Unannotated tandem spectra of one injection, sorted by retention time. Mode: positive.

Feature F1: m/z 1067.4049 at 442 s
249.021:128 313.178:152 327.818:97 467.755:108 537.395:323 538.396:134 550.301:97 551.405:100 553.250:150 553.367:999 554.370:514 555.357:236 556.340:139 556.376:160

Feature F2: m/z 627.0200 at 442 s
153.006:640 234.911:505 288.014:617 301.210:550 311.121:528 317.116:719 321.153:719 323.161:505 333.108:528 371.119:550 377.276:494 391.243:606 609.221:999 625.386:752

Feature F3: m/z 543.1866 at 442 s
218.987:556 222.990:534 234.962:579 235.007:613 240.959:579 241.117:568 247.038:556 250.960:590 252.874:613 259.029:545 311.290:568 540.346:568 540.396:999 541.382:851

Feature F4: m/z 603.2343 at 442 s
307.156:206 517.365:395 527.202:294 529.198:270 535.233:267 536.240:209 537.389:999 538.401:439 542.341:243 559.246:283 562.231:257 563.234:375 588.266:216 589.237:280

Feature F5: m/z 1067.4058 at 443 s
298.876:84 360.258:86 374.344:82 462.368:82 530.417:84 537.396:345 538.402:103 539.380:88 551.459:92 553.369:999 553.426:88 554.364:364 555.361:212 556.373:144

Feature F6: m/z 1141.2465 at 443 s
253.273:142 271.065:196 317.108:154 331.207:148 456.481:139 485.280:136 537.397:712 538.396:501 626.432:142 627.235:999 628.236:587 629.015:151 679.583:154 905.240:145

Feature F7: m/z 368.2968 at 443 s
145.064:884 233.045:704 285.003:459 321.061:999 366.313:409

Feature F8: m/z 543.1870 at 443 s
138.990:206 145.100:190 158.027:190 160.953:251 162.935:433 164.801:190 180.946:202 182.942:194 220.978:340 273.045:206 324.289:210 329.101:340 333.118:251 540.361:999

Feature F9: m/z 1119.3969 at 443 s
218.946:68 226.953:61 243.944:65 265.965:103 397.853:63 445.858:70 488.829:77 537.393:999 537.473:65 538.394:306 539.274:62 539.395:118 602.367:86 886.398:63

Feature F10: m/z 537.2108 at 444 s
166.073:342 200.848:342 282.167:295 294.055:302 301.209:322 308.728:302 311.975:295 338.004:382 369.204:999 421.923:322 437.438:335 440.219:362 465.498:342 522.663:349

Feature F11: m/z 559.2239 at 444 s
174.125:888 229.145:962 273.062:999 281.292:703 301.209:943 333.210:795 376.222:666 422.372:758 463.838:814 488.486:795 518.344:703 531.371:851 540.184:758 556.660:777

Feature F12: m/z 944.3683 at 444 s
226.955:159 252.879:133 262.120:125 416.239:118 423.859:138 430.291:999 431.294:389 432.309:186 435.265:183 440.086:121 443.269:125 537.391:820 538.396:280 539.404:200

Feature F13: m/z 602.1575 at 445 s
180.007:210 183.124:226 192.072:210 237.960:222 238.126:210 246.146:291 293.163:303 349.126:210 374.179:243 447.052:226 537.200:243 537.389:999 538.390:570 542.345:259

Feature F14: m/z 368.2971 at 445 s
125.061:500 222.120:432 243.081:540 324.321:999 340.188:594 366.709:581

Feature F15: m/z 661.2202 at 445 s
300.154:557 301.204:606 327.066:606 369.225:573 389.238:590 390.165:573 414.474:557 472.043:557 508.302:540 516.307:540 537.398:999 579.308:622 598.867:590 658.458:590

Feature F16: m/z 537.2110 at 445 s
228.198:209 233.976:214 330.827:209 351.369:214 369.208:999 370.199:461 371.175:214 389.828:231 419.449:282 425.146:252 514.591:214 531.853:218 534.321:209 535.427:209

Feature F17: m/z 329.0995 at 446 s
116.934:427 128.959:427 134.942:427 136.936:582 141.820:562 144.935:999 153.004:727 162.935:727 168.997:446 180.956:679 184.994:495 188.992:446 230.984:427 245.029:592

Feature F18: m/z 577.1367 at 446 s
168.942:549 188.949:470 204.930:430 240.961:999 242.959:529 251.146:440 254.148:450 260.087:460 364.122:549 410.663:460 541.364:460 573.379:450 574.414:539 575.422:889

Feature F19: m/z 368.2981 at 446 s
185.889:125 281.129:824 284.832:849 324.318:824 325.326:824 337.189:774 339.165:699 361.764:999 366.005:624

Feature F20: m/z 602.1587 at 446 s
149.103:194 163.066:186 184.883:175 219.134:175 223.157:194 233.112:205 244.131:235 257.143:247 266.179:179 339.950:175 363.264:171 537.393:999 538.394:296 586.367:194

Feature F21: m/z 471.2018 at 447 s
116.054:999 128.952:375 172.114:785 201.152:357 216.113:660 227.191:785 228.188:446 241.077:785 329.828:589 370.653:839 387.657:589 391.905:678

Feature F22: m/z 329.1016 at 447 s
122.867:589 134.939:579 142.929:999 145.141:473 162.933:558 166.932:526 180.948:589 186.225:526 190.970:526 202.960:463 214.982:579 218.996:526 235.895:526 240.280:652

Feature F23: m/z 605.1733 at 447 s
179.996:139 213.090:141 282.284:120 284.086:120 301.141:149 303.200:123 325.218:141 493.408:133 537.395:999 538.398:246 539.383:136 603.372:188 603.381:152 603.439:165

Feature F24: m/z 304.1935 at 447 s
98.969:442 130.926:500 146.102:413 172.098:336 212.238:999 213.239:720 286.136:336 302.158:384

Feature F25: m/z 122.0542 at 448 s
106.066:826 107.073:999 108.925:355

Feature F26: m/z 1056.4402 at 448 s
537.394:999 538.398:954 539.394:354 540.395:113

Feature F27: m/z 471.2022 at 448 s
116.052:627 133.977:881 172.109:784 174.109:881 186.076:529 193.156:784 194.035:588 199.167:941 201.056:705 221.098:901 301.203:646 368.384:999 384.161:568 471.200:529

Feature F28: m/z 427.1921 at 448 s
137.080:624 180.972:571 226.157:285 242.296:999 252.795:714 295.209:89 309.270:588 312.291:588 343.219:785 380.278:357 424.362:232 427.198:981

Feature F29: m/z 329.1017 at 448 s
116.929:500 125.861:469 134.935:489 160.927:459 161.008:449 162.934:999 171.104:449 174.077:449 180.949:734 182.944:673 188.995:622 202.985:581 221.083:459 251.000:530

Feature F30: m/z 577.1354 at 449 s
170.930:320 186.953:623 240.961:543 241.964:296 242.960:999 270.289:599 410.145:344 481.276:296 540.878:464 573.379:480 573.413:392 574.315:328 574.400:480 575.403:671

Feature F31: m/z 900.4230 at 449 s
127.074:504 133.101:431 143.019:467 145.100:440 147.039:440 161.026:522 181.159:458 228.195:559 327.079:477 383.175:467 385.167:999 391.286:431 537.391:798 538.377:522

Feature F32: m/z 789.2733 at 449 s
135.007:581 176.814:534 233.082:511 234.085:546 279.087:999 282.271:650 297.091:627 537.397:952 538.404:825 539.434:523 730.509:523 786.051:534 786.671:546 787.034:581

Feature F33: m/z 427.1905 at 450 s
142.907:423 154.965:634 213.054:999 221.207:710 237.156:979 237.293:173 298.281:864 300.709:423 309.259:749 311.313:595 374.386:634 424.116:653

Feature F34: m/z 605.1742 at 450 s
180.948:143 181.984:134 260.241:120 325.993:126 342.114:126 346.424:117 352.996:120 414.988:120 444.337:120 537.394:999 538.391:637 539.390:314 586.418:151 603.413:191

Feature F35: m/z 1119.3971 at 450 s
224.135:60 225.747:82 230.038:56 331.109:64 398.333:65 415.824:58 522.416:64 537.391:999 538.394:400 539.390:196 603.395:110 604.399:60 686.444:61 1117.748:57

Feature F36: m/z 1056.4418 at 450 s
537.394:999 538.396:915 539.395:358 540.394:94

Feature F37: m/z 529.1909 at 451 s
104.998:405 115.020:526 143.017:999 197.015:432 231.207:526 257.184:500 283.854:446 298.271:675 356.114:500 379.192:675 399.176:486 456.349:473 458.281:459 526.792:473

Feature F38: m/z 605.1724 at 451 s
103.039:141 179.009:141 213.005:150 232.790:179 275.114:147 279.103:166 302.220:163 369.198:157 435.276:154 537.392:999 538.398:538 539.397:199 543.383:144 603.395:237

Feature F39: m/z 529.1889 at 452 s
143.018:999 144.026:296 155.091:320 161.027:432 163.114:352 193.118:328 212.033:320 248.230:400 279.163:304 329.214:336 332.142:312 417.018:352 483.357:264 526.573:280

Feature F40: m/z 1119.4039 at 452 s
128.948:56 331.076:57 333.962:57 373.874:54 418.088:60 457.285:57 481.993:56 537.394:999 538.397:619 540.394:56 599.416:56 603.417:111 604.402:60 606.468:53

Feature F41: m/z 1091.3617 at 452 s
117.047:87 188.948:92 240.960:167 242.952:188 409.140:212 410.149:162 411.147:188 462.188:92 575.440:113 577.267:87 577.332:999 578.334:439 579.336:486 580.327:334

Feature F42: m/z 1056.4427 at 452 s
537.394:999 538.398:922 539.396:296 540.395:104

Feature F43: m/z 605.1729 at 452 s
153.137:91 164.931:93 204.972:113 222.960:97 235.088:133 375.180:93 455.142:87 537.392:999 538.316:89 538.395:610 539.393:107 602.314:91 603.389:97 603.443:165

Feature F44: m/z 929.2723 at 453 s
105.002:157 108.079:154 116.052:264 168.860:169 172.115:559 415.182:999 415.269:166 416.191:341 417.179:418 537.399:735 538.404:151 539.405:181 816.575:166 925.661:181

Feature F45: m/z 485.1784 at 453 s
176.970:655 184.891:573 201.087:655 266.247:491 295.877:311 304.230:704 332.813:639 334.125:606 336.067:573 339.792:737 343.127:672 411.376:999 482.115:491

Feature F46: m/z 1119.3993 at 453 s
266.101:74 300.899:70 419.200:76 427.142:68 428.851:76 537.322:84 537.392:999 538.395:343 539.393:221 542.884:74 544.336:68 581.753:74 609.317:76 640.341:70

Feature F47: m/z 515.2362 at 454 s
105.001:163 109.102:30 115.021:264 116.023:122 119.015:37 128.075:29 133.033:99 133.085:34 142.962:37 143.016:999 144.020:87 145.014:60 161.027:40 274.191:29

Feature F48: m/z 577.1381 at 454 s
126.926:255 147.039:309 168.937:469 186.951:268 203.000:335 209.880:302 222.950:677 240.960:999 242.959:959 371.235:295 410.148:329 411.147:349 456.179:309 575.423:704

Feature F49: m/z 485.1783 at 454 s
140.142:758 149.134:534 155.061:740 175.095:999 195.983:86 232.080:344 371.182:396 420.281:517 427.344:551 471.542:775 482.242:482 483.357:275

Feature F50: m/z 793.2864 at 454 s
107.053:608 135.115:637 171.076:681 175.032:637 232.890:651 233.076:999 234.083:666 235.996:622 277.145:666 297.093:753 459.284:666 515.150:593 539.365:593 731.554:695

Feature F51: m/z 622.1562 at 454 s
137.014:253 168.935:385 215.084:253 234.969:249 236.954:278 240.958:624 242.957:999 537.391:482 577.351:307 578.349:302 579.310:336 579.338:312 580.330:346 619.393:336

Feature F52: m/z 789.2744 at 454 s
132.086:434 193.885:516 206.085:401 233.082:655 261.147:377 277.183:459 279.085:999 297.095:369 331.268:401 489.692:442 537.388:483 677.430:377 741.281:410 785.561:614

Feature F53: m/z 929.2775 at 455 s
116.049:341 143.022:189 172.113:354 253.156:193 311.985:210 360.810:206 367.212:201 415.188:473 416.185:222 417.188:222 417.230:206 537.391:999 538.401:247 540.392:275

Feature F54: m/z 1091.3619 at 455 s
240.956:644 357.009:214 357.111:189 409.152:649 410.147:262 411.149:419 412.148:310 537.398:246 575.429:197 577.332:999 578.344:967 579.217:210 579.340:528 580.333:330

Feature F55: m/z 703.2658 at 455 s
161.064:568 190.129:469 274.141:592 329.236:469 427.315:568 448.901:481 479.264:629 534.385:494 537.389:999 539.386:481 591.388:876 592.383:666 648.435:506 701.577:629

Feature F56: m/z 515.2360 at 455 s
97.106:26 103.083:25 105.001:201 115.022:409 117.022:42 119.015:58 119.030:23 133.032:117 134.035:36 143.016:999 144.019:53 145.015:60 161.026:72 259.119:27

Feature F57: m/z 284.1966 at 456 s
121.104:595 122.096:786 144.133:680 188.855:616 228.227:680 236.006:106 242.070:510 256.996:106 269.116:999

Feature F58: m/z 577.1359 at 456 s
155.066:312 168.937:347 170.933:375 171.936:305 226.941:361 240.967:999 242.953:652 327.390:305 385.177:347 409.147:520 419.310:340 465.245:430 573.984:298 575.395:437

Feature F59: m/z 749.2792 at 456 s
147.996:239 216.933:224 253.162:229 537.389:224 581.178:224 605.528:263 693.409:229 695.362:331 709.378:999 710.384:701 711.365:351 712.394:604 745.487:229 747.581:292

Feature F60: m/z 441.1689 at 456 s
140.076:574 162.992:893 184.897:935 189.808:425 191.108:957 262.142:871 301.090:808 329.124:999 382.202:914 438.263:702 439.347:787

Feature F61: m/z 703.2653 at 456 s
111.046:615 142.126:640 226.951:666 230.920:487 365.156:589 385.118:551 479.256:538 539.416:576 540.198:500 591.390:832 699.465:512 699.975:589 700.449:615 700.499:999

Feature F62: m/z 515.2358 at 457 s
105.000:230 105.022:25 107.001:26 114.072:28 115.021:400 119.014:43 133.031:130 141.112:29 143.016:999 144.017:97 145.014:44 161.028:125 163.027:39 382.311:25

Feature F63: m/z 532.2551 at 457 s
106.004:239 115.022:326 118.019:250 143.016:999 161.029:277 161.074:266 207.032:277 229.115:244 236.167:223 248.140:223 423.162:266 528.361:315 529.433:250 530.377:337

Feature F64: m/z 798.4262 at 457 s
128.161:163 143.015:999 284.289:215 363.340:153 460.262:212 537.387:206 543.383:173 544.360:166 577.317:157 677.347:242 749.370:215 750.380:186 794.501:163 796.531:248

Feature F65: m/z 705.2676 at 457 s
163.073:211 190.121:232 251.083:211 371.178:206 479.232:216 537.389:330 538.393:479 591.385:237 597.460:242 618.210:263 702.442:252 702.521:283 703.445:252 703.519:999

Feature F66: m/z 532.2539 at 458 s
115.022:212 133.039:265 143.015:999 144.016:424 161.029:164 189.107:203 193.052:177 213.069:159 259.930:168 487.326:208 488.342:172 529.403:221 529.416:287 530.408:190

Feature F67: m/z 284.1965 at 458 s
128.585:111 172.158:999

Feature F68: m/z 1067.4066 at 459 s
120.047:228 214.962:214 216.924:323 243.950:276 336.929:281 349.886:214 413.122:209 537.397:300 551.406:333 553.250:233 553.364:999 554.375:809 555.362:571 688.450:205

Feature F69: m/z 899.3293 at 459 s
164.117:67 223.068:79 275.075:89 287.117:86 293.182:67 381.215:81 387.175:65 487.678:65 537.395:999 538.396:354 539.399:143 540.404:75 540.441:67 859.170:64

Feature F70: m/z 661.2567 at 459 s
133.099:838 220.965:773 252.867:725 265.754:677 265.962:612 320.373:612 336.188:628 342.218:693 495.249:773 587.379:677 636.691:725 658.387:757 658.888:838 659.516:999

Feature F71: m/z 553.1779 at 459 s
128.916:354 130.160:302 171.066:256 184.889:343 254.215:378 255.238:285 258.223:238 267.115:302 276.857:238 299.355:238 455.398:296 486.360:244 550.622:999 551.402:314

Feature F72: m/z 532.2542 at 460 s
115.027:132 116.021:132 118.068:180 143.015:999 144.023:145 161.024:164 165.059:158 342.266:148 369.198:135 520.422:145 529.395:189 529.407:173 530.396:148 532.248:135

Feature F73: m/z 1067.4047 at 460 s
226.955:256 270.977:181 273.789:155 404.155:161 512.151:187 537.391:460 538.399:279 539.410:227 551.184:158 551.416:493 552.393:158 553.369:999 554.373:299 555.374:263

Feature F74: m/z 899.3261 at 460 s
202.040:105 252.879:128 305.095:76 361.208:74 364.183:83 383.312:116 385.177:88 385.236:173 386.242:90 426.185:80 537.391:999 538.391:337 539.402:204 605.269:80

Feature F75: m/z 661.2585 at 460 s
174.078:661 205.124:661 206.205:645 233.003:692 250.002:630 270.241:615 317.154:676 354.150:999 391.318:845 420.324:707 496.246:707 519.247:661 548.342:645 648.628:676

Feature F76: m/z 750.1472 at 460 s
129.990:133 191.143:135 425.282:128 463.246:138 464.550:123 539.417:118 577.331:145 638.314:147 693.344:130 695.345:159 709.376:999 710.388:381 711.379:526 712.382:314

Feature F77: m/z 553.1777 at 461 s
99.088:271 109.093:337 133.060:337 135.106:377 173.076:258 177.114:417 250.916:337 298.339:265 313.189:258 550.625:999 551.306:291 551.363:265 551.416:258 551.625:728

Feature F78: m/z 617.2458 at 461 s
141.842:224 186.930:201 206.117:231 220.983:193 240.959:999 242.958:440 307.733:205 329.112:278 403.143:208 409.147:208 563.287:212 577.328:586 579.335:490 615.561:193

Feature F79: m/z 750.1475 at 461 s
145.098:146 203.113:182 424.236:185 489.176:149 655.323:213 690.326:164 693.349:367 694.339:167 696.387:179 705.257:152 709.373:847 710.381:489 711.370:999 712.383:213

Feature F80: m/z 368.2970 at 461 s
120.051:772 127.068:772 129.974:113 232.193:613 324.329:999

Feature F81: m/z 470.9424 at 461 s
128.143:186 138.184:273 156.961:226 158.799:58 172.115:999 173.115:75 174.101:134 199.021:256 200.966:116 228.002:209 275.078:256 303.096:244 318.172:244 391.279:215

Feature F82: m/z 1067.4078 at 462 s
158.963:224 313.182:367 417.373:211 456.848:206 537.394:587 538.392:251 539.396:206 551.366:408 551.414:443 552.316:233 553.363:999 554.366:757 554.372:882 689.469:211

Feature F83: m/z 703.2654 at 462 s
169.049:470 205.090:470 226.948:517 301.066:517 355.173:470 367.156:564 461.287:529 480.250:506 537.394:493 584.412:482 591.377:529 699.467:999 699.999:776 701.556:517

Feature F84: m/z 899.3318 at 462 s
172.109:87 214.953:91 287.117:93 294.127:95 337.193:99 357.157:112 379.856:120 385.168:116 386.191:163 447.773:93 535.404:95 537.391:999 538.394:478 539.395:110

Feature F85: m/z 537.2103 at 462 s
161.052:282 168.806:294 199.100:300 209.013:311 319.159:288 369.206:999 370.207:382 372.207:323 376.763:306 441.507:341 472.935:288 483.060:306 525.027:276 535.541:270

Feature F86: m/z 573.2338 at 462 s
134.095:550 153.093:483 168.935:716 222.937:816 240.965:816 346.776:583 362.271:533 389.062:633 403.327:999 405.216:666 409.139:666 457.481:583 487.282:633 523.751:583

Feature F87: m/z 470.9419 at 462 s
116.050:643 121.914:372 142.872:279 158.967:372 167.969:248 172.117:999 173.122:287 175.043:287 180.940:271 204.062:294 205.092:232 225.040:263 230.084:263 425.323:248

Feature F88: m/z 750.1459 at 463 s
226.074:111 470.039:109 489.173:109 524.234:128 577.318:139 631.428:116 653.314:168 693.352:273 694.350:114 696.351:135 709.376:999 710.373:603 711.381:608 712.371:198

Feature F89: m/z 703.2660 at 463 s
141.167:471 142.939:423 178.996:490 226.946:423 296.919:442 429.330:452 588.648:423 591.407:769 592.412:509 642.051:442 670.855:490 699.449:999 699.969:922 700.480:480

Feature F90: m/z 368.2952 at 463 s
145.098:999 264.070:779 299.042:799 324.330:580 352.145:879 365.213:739

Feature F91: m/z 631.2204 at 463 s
114.067:666 149.037:488 169.795:512 177.092:963 269.093:547 299.056:631 309.148:535 310.273:500 325.161:737 346.121:642 575.342:999 625.367:500 628.092:547 631.214:631

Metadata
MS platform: maXis
Sample: method: Bruker maXis qTOF, C18, positive ESI, data-dependent MS/MS; material: HETISINE; extract: methanol; run type: standard
Title: Pretwick Phytochemical Library (NIH)
